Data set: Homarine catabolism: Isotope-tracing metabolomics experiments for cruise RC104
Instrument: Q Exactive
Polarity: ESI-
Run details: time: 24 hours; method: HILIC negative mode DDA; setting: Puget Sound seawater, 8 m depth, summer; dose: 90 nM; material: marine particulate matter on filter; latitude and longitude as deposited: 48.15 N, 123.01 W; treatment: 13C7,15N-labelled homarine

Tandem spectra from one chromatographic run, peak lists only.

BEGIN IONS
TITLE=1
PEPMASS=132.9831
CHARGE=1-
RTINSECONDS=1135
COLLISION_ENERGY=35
132.983 999
106.040 27
105.045 5
93.000 47
92.032 9
92.024 10
91.029 33
82.040 14
74.993 80
67.029 7
65.013 33
END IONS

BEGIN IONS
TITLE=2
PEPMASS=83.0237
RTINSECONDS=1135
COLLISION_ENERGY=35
83.024 999
65.997 5
65.013 16
56.000 6
END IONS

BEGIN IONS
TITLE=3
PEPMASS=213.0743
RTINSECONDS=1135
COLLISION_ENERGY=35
213.078 999
157.015 24
156.011 15
149.115 117
148.112 13
147.100 72
146.096 9
142.004 45
141.001 37
137.046 12
136.043 26
93.053 37
92.049 31
66.965 10
65.968 17
64.969 210
63.961 97
END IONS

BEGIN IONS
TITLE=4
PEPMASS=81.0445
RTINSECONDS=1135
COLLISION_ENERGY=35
81.045 999
65.013 166
64.018 44
END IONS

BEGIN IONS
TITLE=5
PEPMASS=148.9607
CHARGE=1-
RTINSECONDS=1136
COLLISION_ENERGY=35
148.961 999
106.040 33
75.993 13
74.993 559
END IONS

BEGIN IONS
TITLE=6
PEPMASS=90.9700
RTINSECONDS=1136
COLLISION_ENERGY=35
90.970 999
74.990 87
68.052 7
64.018 9
50.927 8
50.002 47
END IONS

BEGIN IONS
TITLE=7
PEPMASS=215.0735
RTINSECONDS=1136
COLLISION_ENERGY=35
215.074 999
192.971 6
192.951 31
188.954 20
174.940 68
159.018 6
159.011 32
158.007 18
149.962 8
149.115 140
148.961 225
147.100 79
144.008 28
144.000 54
143.002 5
142.996 39
139.042 15
138.038 31
132.983 19
94.037 6
93.053 31
92.049 25
74.993 23
66.965 212
65.957 110
64.969 7
63.961 5
END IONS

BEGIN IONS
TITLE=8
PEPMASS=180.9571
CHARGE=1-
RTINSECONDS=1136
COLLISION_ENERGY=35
180.957 34
158.975 169
140.964 446
82.040 24
74.993 999
END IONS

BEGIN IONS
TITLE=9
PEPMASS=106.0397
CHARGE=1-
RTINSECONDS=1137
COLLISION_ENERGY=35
106.040 999
79.029 8
65.013 137
64.018 100
END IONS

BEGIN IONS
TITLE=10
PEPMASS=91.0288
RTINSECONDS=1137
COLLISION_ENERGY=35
91.029 999
74.990 342
70.075 19
65.013 29
64.018 34
59.966 34
50.982 22
50.002 276
END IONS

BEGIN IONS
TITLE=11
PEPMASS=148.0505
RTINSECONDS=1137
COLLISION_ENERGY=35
148.051 405
146.097 119
121.040 121
106.040 100
105.045 26
95.024 21
92.049 92
79.029 23
74.993 999
67.029 27
65.997 50
65.013 102
END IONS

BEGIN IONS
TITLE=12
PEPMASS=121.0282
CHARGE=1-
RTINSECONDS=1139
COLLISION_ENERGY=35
121.028 349
106.028 31
94.992 999
94.040 58
94.029 95
93.033 141
91.029 59
79.040 30
79.029 64
67.029 48
65.997 118
65.013 76
END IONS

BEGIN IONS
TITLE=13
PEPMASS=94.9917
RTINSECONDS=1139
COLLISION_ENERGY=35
94.992 323
76.969 999
END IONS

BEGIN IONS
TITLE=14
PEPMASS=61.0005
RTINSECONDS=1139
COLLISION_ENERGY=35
60.992 999
END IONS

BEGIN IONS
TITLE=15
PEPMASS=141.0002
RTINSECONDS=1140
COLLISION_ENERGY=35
141.001 51
75.993 34
74.993 999
63.961 63
END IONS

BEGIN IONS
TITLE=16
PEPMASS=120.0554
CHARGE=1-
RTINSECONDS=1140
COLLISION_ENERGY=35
120.056 999
105.032 12
103.053 9
94.992 55
93.008 16
79.112 10
79.029 43
69.087 10
65.997 12
65.013 23
63.887 8
61.987 10
END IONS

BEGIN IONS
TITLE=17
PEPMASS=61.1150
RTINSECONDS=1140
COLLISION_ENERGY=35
60.992 999
END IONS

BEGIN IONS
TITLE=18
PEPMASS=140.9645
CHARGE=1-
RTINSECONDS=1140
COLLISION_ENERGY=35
74.993 999
63.961 70
END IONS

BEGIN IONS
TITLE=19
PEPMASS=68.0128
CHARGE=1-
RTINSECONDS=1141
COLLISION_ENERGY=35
68.013 999
65.997 32
50.002 372
END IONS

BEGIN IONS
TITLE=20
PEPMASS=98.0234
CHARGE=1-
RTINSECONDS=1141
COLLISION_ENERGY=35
98.023 999
96.089 19
80.024 31
79.028 19
70.029 32
66.009 36
63.042 18
62.092 18
END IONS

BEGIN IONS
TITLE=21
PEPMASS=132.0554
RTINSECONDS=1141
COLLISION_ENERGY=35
132.056 898
105.045 317
93.000 26
91.029 999
90.034 27
90.017 33
81.045 202
74.993 101
67.029 677
65.013 160
64.018 56
58.029 39
50.002 32
END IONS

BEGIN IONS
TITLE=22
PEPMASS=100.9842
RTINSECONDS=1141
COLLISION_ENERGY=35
94.947 144
86.905 171
74.993 999
72.927 170
60.992 415
58.995 159
58.029 649
56.995 825
END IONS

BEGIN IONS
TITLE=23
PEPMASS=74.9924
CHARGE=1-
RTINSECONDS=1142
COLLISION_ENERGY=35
74.993 999
END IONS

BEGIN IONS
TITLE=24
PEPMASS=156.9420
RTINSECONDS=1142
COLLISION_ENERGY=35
156.943 59
133.984 32
130.040 163
115.029 57
93.053 410
92.049 77
91.029 27
90.970 999
89.013 30
79.980 39
78.972 35
74.993 134
65.013 59
END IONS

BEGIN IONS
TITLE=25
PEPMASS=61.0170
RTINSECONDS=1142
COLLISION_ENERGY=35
60.992 999
END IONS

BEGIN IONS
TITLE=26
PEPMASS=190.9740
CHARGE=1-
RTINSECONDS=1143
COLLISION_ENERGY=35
190.974 999
168.960 8
164.939 114
164.046 7
150.958 45
134.981 9
132.983 19
122.035 6
121.040 6
108.056 8
90.970 40
82.040 5
81.045 5
76.990 9
74.993 11
END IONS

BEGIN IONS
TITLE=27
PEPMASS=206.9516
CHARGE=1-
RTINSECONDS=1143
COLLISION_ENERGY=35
206.952 999
188.941 6
132.983 68
74.993 16
END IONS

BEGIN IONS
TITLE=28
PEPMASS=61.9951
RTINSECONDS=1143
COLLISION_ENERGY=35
61.995 401
61.987 999
60.992 7
END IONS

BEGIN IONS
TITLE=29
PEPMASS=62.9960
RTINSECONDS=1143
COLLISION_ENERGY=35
62.996 999
END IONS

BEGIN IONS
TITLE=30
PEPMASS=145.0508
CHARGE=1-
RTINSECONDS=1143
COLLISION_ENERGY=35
145.051 439
118.040 999
105.032 33
104.972 32
104.024 41
101.059 34
77.013 110
65.013 67
64.018 51
58.922 32
END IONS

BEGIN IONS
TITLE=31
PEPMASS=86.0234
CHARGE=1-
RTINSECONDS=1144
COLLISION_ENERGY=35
86.023 999
67.907 59
66.366 56
63.758 54
61.547 58
54.767 54
51.433 56
END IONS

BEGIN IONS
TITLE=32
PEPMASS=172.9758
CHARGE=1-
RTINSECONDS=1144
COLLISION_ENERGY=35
172.976 877
154.959 176
154.947 83
146.071 28
146.035 90
133.984 29
132.983 999
132.056 92
131.081 219
131.035 24
119.024 52
106.040 28
105.045 25
91.029 49
90.970 217
74.993 476
67.029 33
65.013 52
END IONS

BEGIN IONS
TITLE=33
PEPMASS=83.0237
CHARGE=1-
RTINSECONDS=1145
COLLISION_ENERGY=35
83.024 999
65.013 16
END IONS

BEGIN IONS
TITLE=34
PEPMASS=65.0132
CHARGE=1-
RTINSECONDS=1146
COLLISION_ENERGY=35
65.013 999
64.005 23
END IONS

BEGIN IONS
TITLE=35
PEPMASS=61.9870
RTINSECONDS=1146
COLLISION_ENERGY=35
61.995 404
61.987 999
60.992 8
END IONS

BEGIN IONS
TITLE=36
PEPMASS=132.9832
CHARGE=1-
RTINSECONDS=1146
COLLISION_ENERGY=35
132.983 999
115.021 6
106.040 34
105.045 6
93.000 50
92.032 8
92.024 9
91.029 40
82.040 15
74.993 95
67.029 10
65.013 31
64.018 8
END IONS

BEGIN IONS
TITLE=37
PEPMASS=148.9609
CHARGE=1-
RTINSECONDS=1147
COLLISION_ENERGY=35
148.961 999
106.040 21
75.993 15
74.993 544
END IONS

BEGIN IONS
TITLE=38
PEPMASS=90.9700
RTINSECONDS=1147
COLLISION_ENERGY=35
90.970 999
74.990 100
63.958 9
57.999 9
50.002 94
END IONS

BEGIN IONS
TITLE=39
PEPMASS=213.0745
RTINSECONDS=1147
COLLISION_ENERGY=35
213.078 999
157.015 20
156.012 12
149.115 118
148.112 16
147.100 77
146.097 9
142.004 46
141.000 40
137.046 16
136.043 27
93.053 34
92.049 30
91.980 6
66.965 7
65.968 15
64.969 211
63.961 101
END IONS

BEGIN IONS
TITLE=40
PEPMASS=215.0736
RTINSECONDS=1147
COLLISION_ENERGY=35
215.074 999
192.951 37
188.954 28
174.940 62
172.003 6
171.019 11
159.011 26
158.007 10
149.115 124
148.961 238
147.100 83
144.008 37
144.000 48
142.996 40
139.042 21
138.039 28
132.983 23
94.037 7
93.053 35
92.049 31
81.952 5
74.993 31
66.965 201
65.957 117
64.969 6
END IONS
